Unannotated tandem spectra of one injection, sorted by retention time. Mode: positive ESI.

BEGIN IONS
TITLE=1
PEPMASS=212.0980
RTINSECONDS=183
79.0592 22
81.0726 16
84.0447 34
85.0309 20
95.0133 12
102.0547 21
115.0619 19
120.9627 23
128.0680 12
130.0501 100
END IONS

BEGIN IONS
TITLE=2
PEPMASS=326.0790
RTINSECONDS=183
146.1204 39
151.0803 24
176.0713 24
181.0910 25
191.0943 58
195.1040 43
206.0775 28
206.0888 23
234.1193 29
237.0583 100
END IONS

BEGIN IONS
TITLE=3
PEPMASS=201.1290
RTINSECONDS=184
83.0853 19
100.1115 100
100.1176 47
117.0693 11
142.0715 9
142.0790 10
142.1203 18
142.1318 10
158.0956 19
159.1514 20
END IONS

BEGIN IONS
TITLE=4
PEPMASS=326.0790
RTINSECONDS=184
142.0830 33
176.0708 42
181.0864 43
191.0919 49
191.1017 49
195.1112 52
206.0838 96
221.1063 41
237.0561 100
237.0702 37
END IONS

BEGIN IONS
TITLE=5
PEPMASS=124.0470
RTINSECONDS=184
51.0214 5
77.0391 100
78.0414 15
78.0506 3
79.0536 38
80.0589 6
91.0483 3
106.0638 31
106.0720 11
107.0683 5
END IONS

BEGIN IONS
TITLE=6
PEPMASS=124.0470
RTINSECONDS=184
77.0387 100
79.0529 21
79.0585 21
80.0587 4
90.0392 5
106.0664 38
107.0768 2
108.0411 2
108.0802 3
110.0398 2
END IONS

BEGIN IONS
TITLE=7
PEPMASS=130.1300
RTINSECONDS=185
77.0362 47
77.0448 43
91.0525 31
91.0588 15
103.0497 30
103.0562 100
104.0626 17
115.0513 20
115.0617 34
128.0466 16
END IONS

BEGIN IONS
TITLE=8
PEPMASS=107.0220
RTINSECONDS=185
50.0208 36
51.0203 6
53.0397 6
65.0377 5
77.0400 100
78.0374 7
79.0584 26
92.0525 16
93.0594 10
103.0540 5
END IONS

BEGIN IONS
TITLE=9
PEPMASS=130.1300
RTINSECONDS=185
77.0411 76
91.0550 30
97.9523 14
103.0539 100
104.0546 23
104.0609 12
115.0555 81
116.0585 31
128.0510 36
128.0599 37
END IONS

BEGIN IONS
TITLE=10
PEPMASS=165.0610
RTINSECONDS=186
79.0570 26
91.0531 100
91.0602 29
93.0696 42
105.0735 35
115.0585 60
117.0709 27
119.0858 46
119.0928 36
123.0691 25
END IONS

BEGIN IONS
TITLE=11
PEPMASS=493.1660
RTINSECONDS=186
331.0985 48
347.1314 39
349.1168 62
350.1204 13
358.1600 10
431.1902 100
432.2021 22
447.1819 88
475.1716 10
475.1850 20
END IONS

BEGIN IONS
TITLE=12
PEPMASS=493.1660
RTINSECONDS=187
331.0984 24
331.1118 18
347.1309 60
349.1119 46
349.1288 22
350.1168 9
431.1895 97
432.1972 19
447.1843 100
475.1778 24
END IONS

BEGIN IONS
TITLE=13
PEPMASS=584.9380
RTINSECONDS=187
466.2326 100
466.2500 40
466.7478 26
467.2377 19
518.2619 17
522.7783 56
523.2709 17
523.2880 26
575.6253 25
575.9636 17
END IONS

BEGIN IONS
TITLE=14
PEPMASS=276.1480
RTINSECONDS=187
101.0605 100
102.0677 13
114.0963 13
121.0890 50
134.1215 13
151.9310 18
156.1374 51
159.0526 16
172.1182 18
258.1716 15
END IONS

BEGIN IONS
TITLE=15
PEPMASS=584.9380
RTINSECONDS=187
466.2412 100
466.7300 34
466.7502 30
493.2440 20
518.2668 28
522.7776 48
523.2789 30
523.3030 16
575.6219 30
575.9487 21
END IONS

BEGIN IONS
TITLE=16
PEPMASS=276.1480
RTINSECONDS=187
98.1002 31
101.0592 100
101.0660 37
121.0887 19
122.0949 10
146.0973 8
156.1389 63
156.1483 14
158.0956 8
194.0829 12
END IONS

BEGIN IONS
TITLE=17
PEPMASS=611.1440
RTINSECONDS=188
341.0637 36
395.0825 36
425.0841 31
437.0866 42
443.0991 62
473.1078 100
473.1239 28
474.1179 30
497.1060 47
575.1462 33
END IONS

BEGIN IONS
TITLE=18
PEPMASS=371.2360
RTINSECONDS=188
114.0916 100
115.0976 9
128.0695 6
131.1227 5
206.1156 5
206.1256 5
210.1489 12
224.1273 7
227.1767 30
244.2052 5
END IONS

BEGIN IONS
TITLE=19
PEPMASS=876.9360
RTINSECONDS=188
233.0741 3
465.1036 3
511.1281 3
617.1255 3
622.1790 3
631.7204 3
659.1910 3
780.3815 3
870.2963 3
876.9421 100
END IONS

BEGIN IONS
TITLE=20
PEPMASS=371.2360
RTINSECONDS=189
114.0907 100
128.0715 5
131.1164 4
206.1121 3
206.1205 5
210.1518 7
224.1301 12
227.1768 33
228.1801 4
241.1541 8
END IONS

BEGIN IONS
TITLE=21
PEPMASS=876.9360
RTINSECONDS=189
183.1014 2
328.1473 3
458.1898 3
540.6249 3
545.2123 3
616.3817 3
819.9470 2
838.7121 3
865.9802 3
876.9348 100
END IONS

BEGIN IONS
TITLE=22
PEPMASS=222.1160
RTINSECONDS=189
77.0397 36
91.0534 24
118.0659 20
119.0742 75
120.0817 100
134.0956 26
137.0835 70
163.1105 45
163.1214 19
176.1457 51
END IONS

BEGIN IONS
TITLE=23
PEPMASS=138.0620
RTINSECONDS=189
77.0451 9
78.0289 7
79.0553 15
91.0563 6
94.0662 9
98.9907 9
106.0628 8
120.0780 12
120.0861 32
121.0901 100
END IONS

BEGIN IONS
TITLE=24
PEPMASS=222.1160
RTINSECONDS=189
118.0654 36
119.0730 81
120.0813 100
134.0971 37
137.0807 46
137.0887 47
141.0667 24
163.1141 26
176.1458 31
186.1307 29
END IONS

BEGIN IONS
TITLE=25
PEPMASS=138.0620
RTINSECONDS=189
77.0380 12
79.0504 11
79.0601 16
106.0646 14
106.0716 31
120.0808 35
120.0879 17
121.0880 100
121.0968 27
122.0928 14
END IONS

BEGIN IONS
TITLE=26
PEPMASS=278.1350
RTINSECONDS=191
94.0672 3
108.0787 5
108.0845 5
121.0913 3
134.0962 17
150.0910 19
173.0524 4
201.0466 100
201.0555 20
218.1195 8
END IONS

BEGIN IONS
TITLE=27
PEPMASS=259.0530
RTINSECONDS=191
128.0494 3
131.0623 4
133.0813 3
170.0692 5
170.0773 6
188.0816 63
189.0842 5
214.0615 100
215.0632 9
216.0724 3
END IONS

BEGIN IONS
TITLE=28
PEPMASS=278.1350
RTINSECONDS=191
108.0811 3
110.0609 3
134.0954 19
134.1039 10
136.0767 3
150.0928 16
190.0901 4
200.1471 5
201.0466 100
260.1674 4
END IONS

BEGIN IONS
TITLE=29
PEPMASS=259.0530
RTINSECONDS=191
158.0700 3
158.0815 2
170.0721 10
188.0826 73
189.0839 3
189.0932 2
214.0618 100
215.0595 7
215.0689 4
216.0808 4
END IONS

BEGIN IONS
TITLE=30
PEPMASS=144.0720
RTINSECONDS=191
91.0539 34
103.0544 67
104.0624 31
105.0727 69
115.0521 68
115.0598 100
116.0508 46
117.0690 35
127.0575 31
129.0756 59
END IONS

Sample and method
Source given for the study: cover crops
Preparation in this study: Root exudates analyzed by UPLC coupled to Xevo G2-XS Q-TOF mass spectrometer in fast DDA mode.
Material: root exudate
Title: CoverCrop RootExudates LCMS/MS DDA
Accession: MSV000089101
